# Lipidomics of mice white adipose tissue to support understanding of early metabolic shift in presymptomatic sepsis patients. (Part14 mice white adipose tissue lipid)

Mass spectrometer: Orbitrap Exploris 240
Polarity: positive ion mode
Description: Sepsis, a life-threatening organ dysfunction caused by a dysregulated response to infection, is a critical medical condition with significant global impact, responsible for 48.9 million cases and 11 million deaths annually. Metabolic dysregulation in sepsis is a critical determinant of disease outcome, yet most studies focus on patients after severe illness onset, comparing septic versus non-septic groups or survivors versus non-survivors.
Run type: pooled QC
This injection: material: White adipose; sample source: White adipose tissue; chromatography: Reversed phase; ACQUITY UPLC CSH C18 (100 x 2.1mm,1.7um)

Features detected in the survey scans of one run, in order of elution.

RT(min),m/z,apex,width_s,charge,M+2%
14.93,1159.364,1.0e6,3,1,60
14.93,1158.362,7.9e5,3,-,-
14.93,632.634,6.4e5,4,1,-
14.94,964.338,8.6e6,4,1,87
14.94,672.627,1.3e6,4,1,-
14.94,918.301,7.5e5,3,1,95
14.96,1365.280,6.9e6,4,1,79
14.96,1364.279,5.1e6,5,-,-
14.96,758.670,2.5e6,7,1,13
14.96,744.654,2.4e6,5,1,12
14.96,732.617,1.2e6,7,1,-
14.96,738.549,1.2e6,24,1,21
14.96,1336.252,6.9e5,4,1,-
14.96,800.716,6.5e5,7,1,-
14.96,997.310,6.5e5,3,-,-
14.97,1202.391,6.5e5,5,-,-
14.98,1146.326,4.8e6,6,1,105
14.98,1339.302,1.6e6,6,1,-
14.98,1338.304,9.3e5,7,-,-
14.98,1203.394,8.4e5,4,1,68
14.99,1398.266,6.3e6,16,1,-
15.00,1275.430,1.6e6,4,1,86
15.00,1274.429,1.2e6,4,-,-
15.00,1028.772,6.3e5,5,2,-
15.01,1382.398,1.3e6,3,1,-
15.04,1253.248,8.4e5,4,-,-
15.06,1138.444,2.3e6,3,1,87
15.06,1040.282,2.2e6,3,1,102
15.06,1454.329,2.1e6,14,1,-
15.06,1458.331,1.6e6,14,1,-
15.06,953.262,1.6e6,3,2,-
15.06,1405.260,7.8e5,16,-,-
15.07,804.738,1.0e6,4,2,-
15.08,1364.436,2.8e6,3,1,-
15.08,1297.351,2.3e6,12,1,58
15.08,1337.202,1.8e6,3,1,74
15.08,1336.201,1.3e6,3,-,-
15.08,299.062,1.1e6,4,-,-
15.08,203.086,8.9e5,5,-,-
15.08,1322.387,8.4e5,3,1,69
15.08,1353.417,7.9e5,3,-,-
15.09,202.078,4.1e6,5,-,-
15.09,1378.448,2.4e6,4,1,-
15.09,1337.626,1.8e6,3,1,-
15.09,1337.244,1.8e6,4,1,68
15.09,1260.330,1.2e6,3,1,-
15.09,359.028,1.0e6,4,-,-
15.09,355.070,9.4e5,5,1,-
15.09,788.678,9.1e5,5,1,-
15.09,1361.322,8.7e5,7,-,-
15.09,1377.446,8.4e5,4,-,-
15.10,1339.308,3.9e6,12,1,62
15.10,812.654,9.2e5,4,1,-
15.10,1394.374,8.4e5,7,1,-
15.10,920.311,6.7e5,4,-,-
15.10,804.235,6.2e5,4,-,-
15.11,921.314,7.4e5,3,1,51
15.12,1457.328,2.4e6,16,-,-
15.12,1409.414,1.5e6,4,-,-
15.12,1279.365,1.0e6,3,1,87
15.12,1278.363,7.8e5,3,-,-
15.14,1352.346,3.3e6,4,1,-
15.14,1408.415,9.8e5,4,-,-
15.16,1248.250,4.0e6,7,1,-
15.17,1065.781,6.5e5,5,2,-
15.18,1110.360,1.5e6,4,1,103
15.18,1114.356,1.1e6,5,-,-
15.19,1488.318,8.6e5,29,1,-
15.21,990.774,3.5e6,4,2,-
15.21,990.274,1.7e6,4,-,-
15.22,1038.357,5.3e6,3,1,98
15.22,1457.424,7.2e5,3,1,88
15.23,1467.007,2.1e6,5,1,43
15.23,1349.448,1.2e6,3,1,103
15.23,1348.448,8.9e5,4,-,-
15.27,841.246,3.0e6,4,2,-
15.27,1356.309,1.2e6,9,-,-
15.29,1411.615,8.9e5,3,-,-
15.29,1410.661,8.7e5,4,1,-
15.30,1438.457,2.7e6,3,1,-
15.30,1452.467,2.6e6,4,1,110
15.30,1411.201,1.6e6,3,1,74
15.30,1410.201,1.1e6,3,-,-
15.30,1190.282,9.9e5,6,1,47
15.30,1432.362,9.0e5,7,1,67
15.30,1451.457,8.7e5,4,-,-
15.30,1414.657,6.9e5,3,-,-
15.30,1278.329,6.5e5,4,1,-
15.30,1414.243,6.4e5,3,-,-
15.31,1212.464,2.0e6,4,1,-
15.31,1188.282,7.3e5,7,1,-
15.32,1115.298,1.4e6,3,1,65
15.32,1114.297,1.2e6,3,-,-
15.32,1102.790,6.1e5,5,2,-
15.33,1353.387,7.6e5,3,1,78
15.35,1426.369,1.8e6,3,1,-
15.37,1027.283,1.8e6,4,2,-
15.44,1128.316,7.8e6,3,1,-
15.44,1366.404,5.2e6,4,1,-
15.44,1184.378,1.5e6,3,1,107
15.44,1422.466,6.7e5,4,1,-
15.47,1112.376,3.1e6,4,1,108
15.47,1469.023,9.5e5,5,1,41
15.49,1485.203,7.1e5,4,1,96
15.51,1064.292,1.7e6,4,2,-
15.54,1286.484,1.7e6,3,1,-
15.57,1189.313,7.1e5,4,1,87
15.59,868.739,1.3e6,5,1,-
15.62,1441.423,4.1e6,4,1,101
15.62,1440.423,2.9e6,4,-,-
15.65,894.755,2.7e6,4,1,27
15.65,899.710,1.2e6,4,1,26
15.65,1101.302,1.2e6,4,2,-
15.65,915.685,8.9e5,4,1,31
15.65,900.801,6.9e5,3,-,-
15.65,898.786,6.3e5,3,-,-
15.66,1202.334,5.4e6,3,1,-
15.66,1258.397,1.0e6,3,1,-
15.69,1187.395,1.8e6,4,1,74
15.69,1186.394,1.5e6,4,-,-
15.75,1360.502,1.4e6,4,1,-
15.78,1138.311,9.8e5,3,2,-
15.79,818.723,7.2e5,5,1,22
15.84,865.669,6.2e5,6,1,21
15.85,844.739,2.1e6,6,1,22
15.85,849.694,1.0e6,6,1,20
15.86,1276.353,4.2e6,4,1,-
15.86,875.710,2.9e6,6,1,19
15.86,926.816,1.3e6,7,1,24
15.86,912.802,1.0e6,7,1,26
15.86,900.800,7.4e5,9,1,-
15.87,870.755,6.3e6,6,1,23
15.87,891.684,1.9e6,5,1,29
15.87,1332.417,9.3e5,4,1,-
15.88,1260.413,1.0e6,3,1,-
15.91,901.726,5.5e6,5,1,24
15.91,917.700,3.6e6,5,1,26
15.91,1175.820,1.7e6,4,2,-
15.91,1175.320,7.1e5,4,-,-
15.92,952.833,2.8e6,4,1,32
15.92,938.818,2.2e6,5,1,27
15.92,924.802,2.0e6,3,1,-
15.93,700.628,7.9e6,9,1,13
15.93,1378.458,6.1e6,3,1,-
15.93,728.659,1.7e6,9,1,15
15.93,1435.522,1.5e6,3,1,92
15.93,683.601,1.2e6,9,1,12
15.93,1434.521,1.0e6,3,-,-
15.94,756.690,5.9e6,7,1,15
15.94,705.583,5.9e6,10,1,13
15.94,742.675,2.5e6,9,1,13
15.94,721.553,1.3e6,9,1,18
15.98,862.270,8.4e5,3,2,-
16.05,1350.372,2.9e6,3,1,-
16.05,1406.436,6.9e5,3,1,-
16.11,1452.477,3.6e6,4,1,-
16.12,820.739,1.3e6,5,1,20
16.13,900.279,3.7e6,4,2,-
16.13,851.710,2.6e6,5,1,19
16.13,899.279,1.6e6,4,-,-
16.13,867.684,1.4e6,5,1,24
16.14,1063.303,8.4e6,4,-,-
16.14,846.755,5.9e6,5,1,22
16.14,888.802,9.8e5,5,1,20
16.15,902.817,1.4e6,7,1,21
16.16,877.726,6.7e6,5,1,19
16.16,893.700,3.7e6,5,1,25
16.18,914.818,3.2e6,5,1,21
16.19,903.741,8.0e6,5,1,21
16.19,928.832,5.9e6,5,1,23
16.19,940.833,3.9e6,4,1,26
16.19,926.817,2.4e6,4,1,-
16.20,954.849,7.6e6,4,1,26
16.20,919.715,4.4e6,5,1,28
16.23,1424.391,2.1e6,3,1,-
16.23,1481.455,7.0e5,3,1,91
16.26,1100.313,5.8e6,3,-,-
16.26,936.289,2.0e6,3,2,-
16.38,1137.322,3.9e6,3,2,-
16.39,829.799,2.0e6,4,1,19
16.39,834.754,1.1e6,4,1,19
16.39,885.861,6.9e5,4,1,-
16.40,973.298,1.7e6,4,2,-
16.40,1498.409,6.9e5,4,1,-
16.41,796.739,1.1e6,6,1,19
16.41,822.755,8.6e5,6,1,-
16.43,869.699,1.0e6,5,1,23
16.44,848.770,5.0e6,5,1,20
16.44,904.832,2.5e6,4,1,16
16.44,853.726,2.1e6,5,1,19
16.44,890.817,9.7e5,5,1,19
16.45,930.848,6.6e6,4,1,20
16.45,879.741,6.3e6,5,1,18
16.45,956.864,5.0e6,5,1,29
16.45,895.715,3.1e6,5,1,27
16.45,916.833,2.8e6,4,1,24
16.45,928.832,1.8e6,5,1,-
16.46,905.757,5.7e6,5,1,19
16.46,921.731,2.8e6,5,1,29
16.46,942.849,2.5e6,5,1,27
16.48,1174.831,5.8e6,3,2,-
16.48,1174.331,2.5e6,3,-,-
16.48,926.817,9.6e5,5,1,-
16.52,1010.307,1.2e6,3,2,-
16.55,810.755,6.6e5,9,1,17
16.58,1211.340,1.6e6,3,2,-
16.62,1047.317,8.7e5,3,2,-
16.68,1248.349,8.9e5,4,2,-
16.70,829.726,9.4e5,5,1,16
16.71,876.801,4.2e6,5,1,25
16.71,850.786,2.0e6,4,1,27
16.71,881.757,2.0e6,5,1,20
16.71,932.864,1.9e6,5,1,26
16.71,824.770,1.7e6,5,1,18
16.71,906.847,1.0e6,4,1,25
16.71,897.730,9.8e5,4,1,25
16.71,855.741,9.6e5,4,1,22
16.71,880.833,9.4e5,4,1,20
16.71,918.849,8.5e5,5,1,28
16.72,902.817,4.2e6,5,1,-
16.72,907.773,2.0e6,5,1,20
16.72,958.880,1.7e6,5,1,25
16.72,923.746,1.0e6,5,1,32
16.72,944.865,8.7e5,5,1,30
16.72,930.847,6.6e5,5,1,-
16.73,928.833,9.0e5,4,1,-
16.77,1285.860,1.7e6,3,2,-
16.77,1285.359,6.7e5,3,-,-
16.79,900.801,6.9e5,3,1,-
16.86,1322.869,1.2e6,3,2,-
16.92,1158.846,6.2e5,3,2,-
16.93,1359.878,7.8e5,3,2,-
16.99,852.802,9.6e5,5,1,18
16.99,904.833,6.6e5,5,1,32
17.23,880.833,6.5e5,5,1,23
17.29,902.816,6.6e5,3,1,-
17.76,900.801,2.2e6,3,1,-
17.76,874.785,2.2e6,3,1,-
17.76,898.785,2.1e6,3,1,-
17.76,872.770,1.5e6,3,1,-
17.76,930.847,7.8e5,3,-,-
18.03,900.800,1.0e6,3,1,-
18.03,874.785,9.4e5,3,1,-
18.03,898.785,8.9e5,3,1,-
18.03,872.770,7.0e5,3,1,-
18.03,902.815,6.2e5,3,-,-
18.27,872.770,6.9e6,3,1,-
18.27,930.847,2.8e6,3,-,-
18.27,848.769,2.5e6,3,1,-
18.27,956.863,2.2e6,4,-,-
18.27,846.754,1.8e6,3,-,-
18.27,954.848,1.8e6,3,-,-
18.58,202.078,5.9e6,3,1,-
18.58,203.086,1.8e6,3,-,-
18.63,930.847,8.3e6,5,-,-
18.63,956.863,7.2e6,5,-,-
18.63,846.755,6.6e6,5,-,-
18.63,954.848,6.2e6,5,-,-
18.63,932.861,3.5e6,5,-,-
18.63,634.541,1.6e6,3,-,-
18.63,850.252,1.1e6,3,-,-
18.63,998.288,9.1e5,3,1,89
18.63,1073.309,8.8e5,3,1,65
18.63,926.269,8.5e5,3,1,29
18.63,925.271,8.4e5,3,-,-
18.63,636.556,7.4e5,3,1,-
18.63,1146.327,7.3e5,3,1,104
19.77,202.078,2.7e6,3,1,-
19.77,203.086,6.7e5,3,-,-
19.78,228.105,9.7e5,173,-,-
21.00,388.394,3.0e6,403,1,6
21.00,360.363,1.6e6,369,-,-
21.00,488.301,6.9e5,3,-,-
21.01,902.816,7.1e5,3,1,-
21.01,295.957,7.1e5,7,-,-
21.01,900.802,6.2e5,4,1,-
21.02,226.951,1.4e6,8,1,-
21.03,497.480,6.5e5,3,2,-
21.05,288.922,8.1e5,13,1,-
